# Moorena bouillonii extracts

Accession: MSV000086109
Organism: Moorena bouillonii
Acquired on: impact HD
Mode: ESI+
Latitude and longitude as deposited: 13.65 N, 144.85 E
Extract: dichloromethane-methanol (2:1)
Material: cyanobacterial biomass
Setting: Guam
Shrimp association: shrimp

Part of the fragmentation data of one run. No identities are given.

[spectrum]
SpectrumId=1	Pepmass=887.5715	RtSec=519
peak_mz  norm. int.
459.213  1
473.228  1
515.242  4
516.246  1
533.252  1
539.242  1
547.273  1
575.264  10
576.267  4
577.266  1
593.273  2
594.279  1
827.554  3
828.552  2
869.559  1
884.540  1
885.556  19
887.572  100

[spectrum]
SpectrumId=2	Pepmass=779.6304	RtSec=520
peak_mz  norm. int.
164.058  1
176.047  4
204.076  1
209.063  1
216.080  1
231.111  1
236.107  1
276.182  9
277.181  1
333.221  1
346.225  1
356.215  1
358.294  1
367.165  1
374.224  11
375.229  2
402.281  5
403.287  19
404.288  3
457.261  1
501.325  9
502.333  2
652.527  20
653.533  13
654.535  3
721.550  2
722.539  2
776.661  2
777.492  1
777.590  1
779.630  100

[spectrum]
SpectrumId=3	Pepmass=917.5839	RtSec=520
peak_mz  norm. int.
503.247  15
504.237  7
521.226  11
531.227  6
539.224  18
547.236  14
548.239  10
551.262  15
552.268  16
553.273  7
560.236  6
563.227  14
564.230  8
565.243  13
566.251  7
579.257  32
580.262  25
591.258  6
593.273  9
606.245  16
607.258  47
608.263  17
609.259  6
621.266  8
625.220  22
635.310  7
638.273  11
639.282  85
640.289  44
641.225  7
643.231  6
800.561  8
885.557  32
886.558  18
915.555  8
917.578  100

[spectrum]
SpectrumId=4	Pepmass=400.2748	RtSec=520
peak_mz  norm. int.
364.320  6
365.316  6
398.222  4
400.278  100

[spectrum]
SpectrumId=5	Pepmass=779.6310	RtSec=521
peak_mz  norm. int.
176.050  1
176.081  1
192.117  2
204.083  1
205.126  1
230.098  1
258.134  1
276.181  14
277.187  2
290.165  1
315.225  1
358.287  1
359.219  1
374.226  11
375.230  3
402.285  3
403.287  16
404.289  5
501.327  10
502.331  1
503.340  1
652.527  21
653.532  11
654.539  3
721.540  2
776.659  1
777.450  1
777.611  1
779.630  100

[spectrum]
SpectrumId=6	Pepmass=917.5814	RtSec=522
peak_mz  norm. int.
503.238  10
520.238  8
521.216  13
539.222  20
540.230  14
547.228  14
551.264  15
552.269  18
553.267  6
563.228  16
565.245  8
575.224  6
575.266  8
579.261  36
580.265  17
581.269  7
583.212  6
606.246  14
607.245  56
608.250  28
609.267  10
621.271  8
623.295  6
625.217  12
635.289  10
638.270  13
639.283  73
640.285  16
641.290  8
643.222  13
652.283  8
885.559  35
886.556  17
887.572  6
915.562  8
917.581  100

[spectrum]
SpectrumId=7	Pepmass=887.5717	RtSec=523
peak_mz  norm. int.
515.243  4
575.265  16
576.268  7
827.551  3
885.557  61
887.571  100

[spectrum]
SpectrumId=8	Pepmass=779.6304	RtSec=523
peak_mz  norm. int.
176.049  2
192.118  2
258.137  1
276.181  9
277.183  2
374.223  9
375.226  1
402.280  3
403.288  16
404.287  3
501.328  8
502.328  2
652.528  21
653.531  10
654.535  2
779.630  100

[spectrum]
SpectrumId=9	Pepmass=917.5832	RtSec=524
peak_mz  norm. int.
503.241  22
520.243  15
521.244  10
522.227  8
539.220  12
540.237  8
547.240  13
551.259  9
552.270  15
553.274  9
563.232  12
565.244  15
579.260  47
580.263  21
591.263  7
593.276  13
606.249  12
607.255  61
608.247  22
609.251  9
625.226  40
634.289  10
635.288  26
636.283  16
638.269  12
639.283  85
640.279  26
641.289  7
643.229  18
651.284  13
799.550  9
858.567  11
885.547  41
886.566  26
915.584  10
917.581  100

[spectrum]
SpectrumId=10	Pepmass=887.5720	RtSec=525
peak_mz  norm. int.
515.242  8
575.264  21
576.268  10
885.557  91
887.572  100

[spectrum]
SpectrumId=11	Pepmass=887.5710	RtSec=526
peak_mz  norm. int.
515.242  7
575.264  24
576.268  9
885.556  100
887.569  56

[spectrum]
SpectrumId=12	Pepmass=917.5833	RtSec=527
peak_mz  norm. int.
503.243  12
520.247  15
521.248  12
539.228  13
547.227  8
548.276  7
549.245  6
551.274  6
552.272  14
563.229  12
565.234  10
575.260  8
579.259  51
580.262  19
592.258  7
606.241  7
606.287  13
607.248  34
608.248  10
625.222  28
627.231  11
634.287  8
635.282  24
636.292  17
638.250  12
639.281  58
640.286  28
641.304  9
643.231  13
651.282  21
652.283  10
799.558  10
885.553  34
886.559  16
915.565  10
917.578  100

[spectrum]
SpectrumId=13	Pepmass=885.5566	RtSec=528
peak_mz  norm. int.
473.229  2
515.242  6
516.247  2
547.264  2
575.264  25
576.268  9
577.272  1
825.537  3
826.543  1
869.560  2
883.537  1
885.556  100

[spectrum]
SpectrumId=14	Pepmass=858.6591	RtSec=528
peak_mz  norm. int.
210.135  3
224.146  2
262.129  10
263.130  2
362.183  2
376.206  3
381.301  3
390.253  3
489.284  3
503.304  3
504.403  3
583.398  2
604.454  2
616.390  6
617.401  4
618.478  3
619.479  2
745.575  2
858.659  100

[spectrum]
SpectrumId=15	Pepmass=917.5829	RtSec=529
peak_mz  norm. int.
503.244  12
520.249  21
521.249  11
522.251  8
551.270  7
552.268  13
565.246  17
575.262  5
579.260  27
580.266  16
581.227  5
606.282  18
607.261  23
608.261  16
625.225  21
626.225  12
627.229  8
634.276  10
635.281  35
636.291  12
637.286  6
638.269  6
639.282  71
640.280  33
641.290  6
642.232  9
643.237  9
644.235  7
651.284  16
799.555  6
885.564  28
886.561  24
887.566  9
914.701  6
915.571  14
917.582  100

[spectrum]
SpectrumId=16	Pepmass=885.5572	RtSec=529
peak_mz  norm. int.
459.213  1
473.231  2
487.244  1
515.244  5
516.245  2
547.266  2
575.265  18
576.267  7
577.270  1
593.271  1
825.537  3
826.531  1
827.549  1
869.559  1
870.562  1
885.557  100

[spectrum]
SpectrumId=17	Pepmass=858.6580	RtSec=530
peak_mz  norm. int.
224.149  2
262.128  14
263.130  2
362.183  3
376.209  4
381.307  3
463.326  2
474.288  2
489.299  2
503.243  3
503.315  3
504.315  2
605.456  2
616.397  5
617.400  3
618.469  3
731.555  3
745.575  4
855.657  2
856.632  2
858.660  100

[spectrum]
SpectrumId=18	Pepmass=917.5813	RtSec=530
peak_mz  norm. int.
460.221  6
503.239  13
505.227  6
520.242  24
521.252  16
522.255  14
552.269  18
553.279  8
565.247  10
566.252  7
567.249  6
575.271  5
579.261  32
580.261  23
606.241  11
606.281  30
607.257  31
608.263  13
625.216  14
626.225  10
627.235  6
635.288  27
636.284  15
638.272  10
639.280  63
640.282  28
641.282  10
643.233  10
651.286  18
652.280  7
799.558  11
885.553  47
886.563  26
887.556  6
915.556  9
917.581  100

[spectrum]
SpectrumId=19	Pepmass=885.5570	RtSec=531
peak_mz  norm. int.
459.217  1
473.233  1
515.243  4
516.245  1
547.268  1
575.264  15
576.269  5
577.273  1
593.276  1
609.268  1
825.535  3
826.539  2
827.551  1
869.559  2
885.557  100

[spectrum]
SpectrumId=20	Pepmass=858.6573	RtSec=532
peak_mz  norm. int.
262.129  5
263.135  2
362.187  3
363.192  1
376.201  3
489.288  3
604.455  3
605.463  2
616.394  8
617.399  2
618.471  2
731.557  2
732.574  1
745.582  2
855.683  1
858.659  100

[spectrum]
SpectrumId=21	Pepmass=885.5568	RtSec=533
peak_mz  norm. int.
459.210  1
473.233  1
487.247  1
515.243  4
516.245  1
547.265  1
575.265  14
576.269  5
577.263  1
593.274  1
609.275  1
825.536  2
826.535  1
827.546  1
869.559  1
870.565  1
885.556  100

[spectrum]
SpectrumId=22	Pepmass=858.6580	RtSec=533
peak_mz  norm. int.
210.130  3
262.127  8
321.806  2
362.191  3
363.191  2
376.206  3
503.245  2
576.425  2
583.394  2
604.460  3
616.397  6
617.403  2
731.554  2
856.762  2
858.658  100

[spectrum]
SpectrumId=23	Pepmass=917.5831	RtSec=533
peak_mz  norm. int.
473.232  6
503.244  11
504.237  5
505.218  5
515.248  5
520.246  21
521.253  13
552.263  14
565.244  11
567.247  5
576.280  5
579.260  48
580.264  23
593.282  8
606.283  26
607.251  25
625.225  21
626.225  5
627.240  5
634.283  17
635.290  45
636.288  23
638.272  13
639.282  67
640.288  38
641.274  8
643.238  20
651.283  33
652.286  12
799.557  12
800.561  6
885.564  27
886.560  23
887.557  12
915.564  15
917.587  100

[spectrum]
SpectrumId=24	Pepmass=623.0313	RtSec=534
peak_mz  norm. int.
167.982  7
269.920  6
283.255  5
287.938  8
289.930  10
331.945  10
338.149  5
351.951  11
352.164  5
391.971  6
393.963  34
411.972  6
413.980  9
415.968  11
455.985  19
457.984  5
475.991  20
477.985  42
478.990  6
540.005  94
541.003  12
558.014  42
619.575  5
620.388  5
620.570  9
621.327  5
621.389  8
621.447  7
623.033  100

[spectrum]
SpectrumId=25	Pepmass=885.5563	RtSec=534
peak_mz  norm. int.
459.214  1
473.230  1
474.231  1
487.251  1
515.242  3
516.244  1
547.270  1
548.264  1
575.264  11
576.269  4
577.272  1
593.273  1
594.276  1
607.256  1
609.266  1
825.537  3
826.539  1
827.547  1
869.560  1
885.556  100

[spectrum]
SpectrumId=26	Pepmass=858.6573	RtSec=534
peak_mz  norm. int.
210.129  3
262.127  9
263.131  4
362.188  5
376.207  3
489.294  4
604.450  4
616.394  5
617.403  2
618.476  6
731.563  3
732.560  2
855.644  2
858.658  100

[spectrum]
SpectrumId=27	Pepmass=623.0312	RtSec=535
peak_mz  norm. int.
125.964  5
167.977  5
181.068  4
206.955  4
225.055  5
267.930  4
269.926  4
283.251  5
289.933  9
311.284  5
331.946  15
332.932  4
333.936  10
351.956  7
353.942  5
393.964  22
395.959  5
413.970  11
414.975  4
415.965  9
455.982  18
475.990  18
476.983  4
477.986  35
478.984  4
519.999  4
540.004  73
541.010  4
558.014  33
619.498  5
619.570  5
619.618  4
620.388  9
620.560  7
621.387  9
623.031  100

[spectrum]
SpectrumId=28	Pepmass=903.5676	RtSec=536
peak_mz  norm. int.
515.243  7
520.248  11
531.242  10
537.247  9
547.270  19
548.273  8
563.268  19
564.260  8
567.217  13
575.263  76
576.265  25
591.259  100
592.261  47
593.271  18
607.246  7
608.262  9
622.278  9
623.281  39
624.287  25
625.227  13
625.266  15
626.226  13
627.236  49
628.243  11
629.236  16
661.306  54
662.306  29
869.553  7
870.577  13
871.561  10
886.573  13
887.576  8
899.694  29
900.702  20
901.581  32
903.568  49

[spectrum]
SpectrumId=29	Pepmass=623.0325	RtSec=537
peak_mz  norm. int.
125.966  5
269.925  5
331.945  8
333.938  5
349.955  5
351.948  11
353.947  5
391.974  7
393.963  18
413.970  13
415.967  18
455.983  19
457.981  7
475.990  21
477.987  37
478.974  5
540.006  100
541.006  13
558.016  26
619.578  5
620.394  13
620.580  7
621.324  4
621.406  5
623.030  98

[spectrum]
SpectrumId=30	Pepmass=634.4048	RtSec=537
peak_mz  norm. int.
156.120  3
210.133  14
211.134  2
224.145  3
225.058  51
226.061  7
232.115  5
239.075  12
250.127  2
352.164  49
353.170  7
366.182  8
479.270  21
480.272  7
631.494  2
631.576  2
632.552  3
634.404  100

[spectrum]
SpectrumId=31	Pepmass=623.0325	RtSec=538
peak_mz  norm. int.
269.232  4
269.924  5
274.916  5
283.249  7
289.929  8
290.913  7
291.925  6
331.942  11
333.943  9
338.145  5
349.958  6
353.948  6
354.933  5
371.958  6
373.960  7
393.965  26
395.965  6
411.977  5
413.971  17
415.962  11
455.985  24
475.989  22
477.984  34
478.982  4
540.004  97
541.015  10
558.023  35
559.020  5
619.585  6
620.395  10
620.569  9
620.637  4
621.413  12
623.032  100

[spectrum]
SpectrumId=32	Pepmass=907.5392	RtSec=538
peak_mz  norm. int.
359.020  3
519.243  4
536.244  3
537.240  8
547.286  4
548.282  3
567.213  31
568.222  7
569.213  10
575.259  8
576.265  7
591.259  4
592.250  3
593.267  10
606.281  4
607.261  6
608.260  5
625.230  8
625.261  10
626.230  20
627.234  74
628.240  30
629.233  41
630.232  9
631.253  5
632.285  6
661.301  5
662.303  4
886.557  4
887.558  8
903.586  10
904.543  13
905.540  47
907.536  100

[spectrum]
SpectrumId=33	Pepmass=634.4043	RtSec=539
peak_mz  norm. int.
124.993  4
156.117  5
210.131  24
211.136  3
224.150  3
225.058  49
226.062  6
227.066  2
232.117  6
239.076  13
240.078  4
246.132  2
312.175  3
352.164  40
353.166  9
366.183  6
377.235  3
479.269  31
480.273  8
631.517  4
631.577  3
632.539  3
632.588  2
634.403  100

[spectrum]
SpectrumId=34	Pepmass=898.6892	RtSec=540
peak_mz  norm. int.
262.128  3
263.138  2
489.299  2
531.234  2
537.242  2
539.243  4
540.244  8
541.219  27
542.223  11
543.212  2
563.260  3
575.259  4
591.261  26
592.270  5
602.381  5
603.387  4
607.259  4
608.259  2
615.235  2
616.259  4
617.236  8
618.252  5
622.278  2
623.245  2
623.292  16
624.282  3
658.509  2
661.300  4
869.558  3
870.573  3
886.565  6
894.556  2
895.556  8
896.559  8
896.688  2
898.690  100

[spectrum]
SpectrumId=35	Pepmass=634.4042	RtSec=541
peak_mz  norm. int.
124.994  7
156.118  3
210.132  14
211.136  3
225.057  54
226.061  7
232.116  5
239.075  11
283.252  2
312.170  2
352.165  44
353.169  10
366.180  11
479.271  28
480.274  9
631.578  2
632.575  3
634.404  100

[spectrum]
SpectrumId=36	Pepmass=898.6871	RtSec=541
peak_mz  norm. int.
248.116  2
262.128  5
362.188  3
366.176  2
376.205  2
489.293  2
539.242  5
540.250  8
541.219  24
542.219  8
543.220  3
543.259  2
559.233  3
563.265  3
572.231  2
591.261  13
592.263  5
593.262  3
602.383  5
606.299  3
607.263  2
615.257  2
616.260  2
617.233  9
618.235  2
622.276  5
623.287  10
624.289  4
625.234  4
661.297  4
672.513  2
869.569  2
886.567  3
895.547  9
896.542  6
898.689  100

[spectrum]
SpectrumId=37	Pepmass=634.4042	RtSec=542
peak_mz  norm. int.
124.995  4
156.115  3
185.059  3
210.132  20
211.133  2
224.151  3
225.057  45
226.060  7
232.116  7
239.074  8
250.126  3
352.166  41
353.167  8
366.181  8
367.186  3
380.383  2
479.268  24
480.275  9
631.533  2
632.393  2
632.558  2
632.609  2
634.403  100

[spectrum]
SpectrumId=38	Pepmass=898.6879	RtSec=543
peak_mz  norm. int.
248.116  2
262.129  6
352.169  1
475.273  1
489.294  2
537.251  3
539.239  2
540.238  5
541.220  18
542.223  8
544.196  1
559.237  1
591.260  6
592.261  2
602.385  3
603.375  2
606.281  2
608.262  3
615.257  1
617.243  4
618.240  3
623.286  6
624.266  2
625.219  3
625.272  2
658.506  3
661.299  1
785.596  2
869.562  2
870.561  2
886.563  2
895.549  4
896.543  4
898.690  100

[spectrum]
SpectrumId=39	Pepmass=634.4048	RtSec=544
peak_mz  norm. int.
100.084  2
123.014  2
156.116  7
210.131  15
211.131  2
224.148  3
225.057  48
226.060  7
227.062  3
232.116  5
239.075  6
283.254  3
352.163  41
353.170  6
366.182  6
367.183  4
398.393  2
479.270  26
480.274  9
481.276  2
631.563  3
632.568  2
634.403  100

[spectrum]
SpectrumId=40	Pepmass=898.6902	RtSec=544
peak_mz  norm. int.
262.128  4
362.188  1
503.238  1
535.240  1
537.239  2
539.241  2
540.243  3
541.221  19
542.222  14
543.226  2
563.258  1
575.266  1
591.263  2
602.374  3
608.265  2
616.257  2
617.238  7
618.238  3
619.239  1
623.290  2
772.585  1
785.598  1
886.565  2
895.547  4
896.534  4
898.690  100
